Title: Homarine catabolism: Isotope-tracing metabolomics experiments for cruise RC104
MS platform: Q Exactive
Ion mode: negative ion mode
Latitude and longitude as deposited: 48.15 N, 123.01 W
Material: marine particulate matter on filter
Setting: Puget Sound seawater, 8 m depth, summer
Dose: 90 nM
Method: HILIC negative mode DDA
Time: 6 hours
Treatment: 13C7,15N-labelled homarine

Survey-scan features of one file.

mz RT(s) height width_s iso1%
160.905 679 2.9e4 32 -
207.846 679 2.1e4 12 -
168.884 679 1.8e4 14 -
192.873 679 1.2e4 12 -
96.953 681 2.8e4 6 -
95.956 681 2.4e4 14 -
173.828 681 1.5e4 21 -
115.920 681 1.3e4 12 -
134.893 682 1.0e5 51 -
170.913 682 7.3e4 37 -
110.933 682 6.3e4 33 -
171.831 682 4.4e4 12 -
74.961 682 3.4e4 14 -
159.844 682 3.1e4 6 -
96.986 682 1.3e4 5 -
61.020 682 1.3e4 9 -
172.829 683 1.0e5 12 10
158.846 683 7.6e4 22 -
161.841 683 6.0e4 16 -
186.890 683 4.0e4 10 -
163.838 683 4.0e4 11 -
184.893 683 3.3e4 17 -
226.907 683 2.7e4 8 -
193.815 683 2.7e4 11 -
246.870 683 2.5e4 5 -
202.859 683 2.0e4 12 -
201.801 684 6.9e4 8 -
61.115 684 6.7e4 16 -
166.927 684 5.0e4 6 -
166.832 684 4.1e4 9 -
172.831 684 3.6e4 11 -
228.904 684 2.5e4 13 -
168.924 684 2.1e4 12 -
244.873 684 1.9e4 6 -
176.825 684 1.7e4 11 -
116.006 684 1.5e4 6 -
150.949 685 8.6e4 10 -
152.947 685 4.6e4 9 -
208.940 685 4.2e4 6 24
224.918 685 3.8e4 7 -
211.279 685 3.2e4 8 -
151.950 685 2.9e4 8 -
61.036 685 2.8e4 18 -
101.023 685 2.4e4 51 -
226.915 685 2.1e4 4 -
190.942 685 2.1e4 10 -
154.944 685 1.5e4 8 -
129.018 687 6.6e4 53 -
129.054 687 2.3e4 19 -
143.070 687 1.5e4 20 -
140.918 687 1.4e4 31 -
221.154 687 1.2e4 12 -
61.001 688 1.0e5 16 -
88.039 688 9.2e4 25 -
212.131 688 3.3e4 46 -
263.911 688 1.9e4 35 -
261.913 688 1.3e4 16 -
158.007 690 4.4e4 31 -
85.028 690 3.5e4 72 -
142.916 690 1.7e4 24 -
157.997 690 1.5e4 56 -
116.898 690 1.3e4 22 -
143.034 690 1.3e4 38 -
194.969 690 1.3e4 39 -
166.053 691 5.9e4 188 -
96.976 692 5.8e4 40 -
165.040 692 1.9e4 16 -
176.816 692 1.6e4 9 -
274.944 692 1.4e4 20 -
92.049 694 2.5e4 30 -
264.943 694 1.6e4 22 -
94.963 695 3.4e4 15 -
178.814 695 1.6e4 20 -
156.056 695 1.3e4 12 -
95.975 696 5.9e4 25 -
248.965 696 1.7e4 24 -
61.990 696 1.6e4 20 -
143.914 696 1.4e4 34 -
136.978 696 1.3e4 22 -
134.959 698 3.6e4 37 -
106.942 698 2.5e4 62 -
90.932 698 2.5e4 61 -
126.002 698 2.0e4 17 -
61.004 698 1.2e4 15 -
356.894 699 2.0e4 34 -
214.933 700 3.1e4 40 -
98.973 700 2.8e4 7 -
193.972 700 1.7e4 16 -
200.953 700 1.2e4 26 -
302.921 700 1.2e4 28 -
214.081 701 1.1e5 32 -
257.947 701 1.9e4 35 -
96.962 701 1.7e4 17 -
314.881 701 1.6e4 14 -
61.984 701 1.6e4 61 -
105.988 701 1.6e4 91 -
99.924 701 1.4e4 47 -
212.055 703 9.3e4 48 -
192.972 703 6.1e4 59 -
212.018 703 3.2e4 26 -
114.900 703 2.8e4 44 -
175.061 703 1.6e4 9 -
199.170 703 1.4e4 25 -
123.901 704 7.6e4 171 -
141.965 704 2.2e4 22 -
241.923 704 1.7e4 20 -
256.890 704 1.4e4 14 -
134.985 704 1.4e4 19 -
134.071 704 1.3e4 16 -
61.001 705 9.6e4 8 -
141.000 705 6.5e4 34 -
98.973 705 2.5e4 16 -
296.897 705 1.8e4 22 -
103.919 705 1.6e4 61 -
66.008 707 2.1e4 13 -
127.050 708 1.8e4 28 -
158.955 708 1.3e4 22 -
62.984 708 1.3e4 19 -
203.928 708 1.3e4 9 -
95.979 709 8.4e4 102 -
267.072 709 2.1e4 18 -
198.078 709 2.0e4 9 -
175.061 709 2.0e4 11 -
271.900 709 1.6e4 24 -
274.922 709 1.6e4 18 -
108.055 709 1.5e4 19 -
340.916 709 1.4e4 15 -
131.035 710 4.4e4 16 -
122.035 710 4.1e4 14 -
171.067 710 2.8e4 12 -
145.051 711 9.2e4 6 -
107.043 711 4.9e4 13 -
124.050 711 3.6e4 16 -
159.067 711 2.8e4 22 -
146.071 711 2.4e4 7 -
61.016 711 2.3e4 37 -
90.008 711 1.8e4 10 -
189.077 711 1.5e4 7 -
171.138 711 1.4e4 42 -
61.036 713 2.6e4 31 -
76.969 714 9.7e4 101 -
245.913 714 1.7e4 33 -
94.912 714 1.7e4 96 -
212.025 714 1.7e4 81 -
132.993 714 1.6e4 16 -
133.040 714 1.2e4 18 -
244.925 714 1.2e4 13 -
173.045 716 3.5e4 35 -
61.036 716 3.0e4 7 -
264.911 716 1.6e4 14 -
267.902 716 1.6e4 11 -
242.921 717 1.5e4 16 -
199.956 717 1.2e4 25 -
61.000 718 1.1e5 16 -
238.948 718 2.5e4 52 -
146.096 718 1.5e4 39 -
212.124 718 1.5e4 13 -
94.963 720 3.9e4 40 -
129.091 720 2.1e4 19 -
363.078 720 1.8e4 16 -
61.115 721 6.6e4 10 -
98.948 721 2.9e4 97 -
314.881 721 1.7e4 19 -
253.902 721 1.2e4 14 -
61.990 721 1.2e4 28 -
288.958 722 1.4e4 34 -
61.001 723 1.0e5 10 -
94.029 723 1.6e4 5 -
264.412 723 1.5e4 48 -
92.974 723 1.3e4 77 -
212.094 724 9.0e4 50 -
272.924 724 3.5e4 52 -
212.133 724 2.9e4 9 -
212.019 724 2.6e4 7 -
232.924 724 1.5e4 31 -
264.943 724 1.5e4 22 -
92.928 724 1.4e4 56 -
155.999 726 4.0e4 53 -
141.000 727 6.2e4 32 -
212.874 727 4.2e4 26 -
131.045 727 2.2e4 20 -
256.890 727 1.4e4 24 -
322.918 727 1.4e4 46 -
101.059 729 5.2e4 125 -
212.123 729 1.6e4 45 -
248.973 729 1.4e4 42 -
96.976 730 5.0e4 7 -
222.914 731 2.0e4 36 -
263.911 731 1.7e4 13 -
265.910 731 1.4e4 18 -
214.081 733 1.1e5 5 -
92.024 733 8.2e4 21 -
82.028 733 6.5e4 38 -
65.013 733 6.0e4 8 -
107.024 733 4.7e4 21 -
138.066 733 4.1e4 18 -
86.023 733 3.9e4 80 -
111.055 733 3.9e4 20 -
99.019 733 3.6e4 112 -
66.008 733 3.0e4 5 -
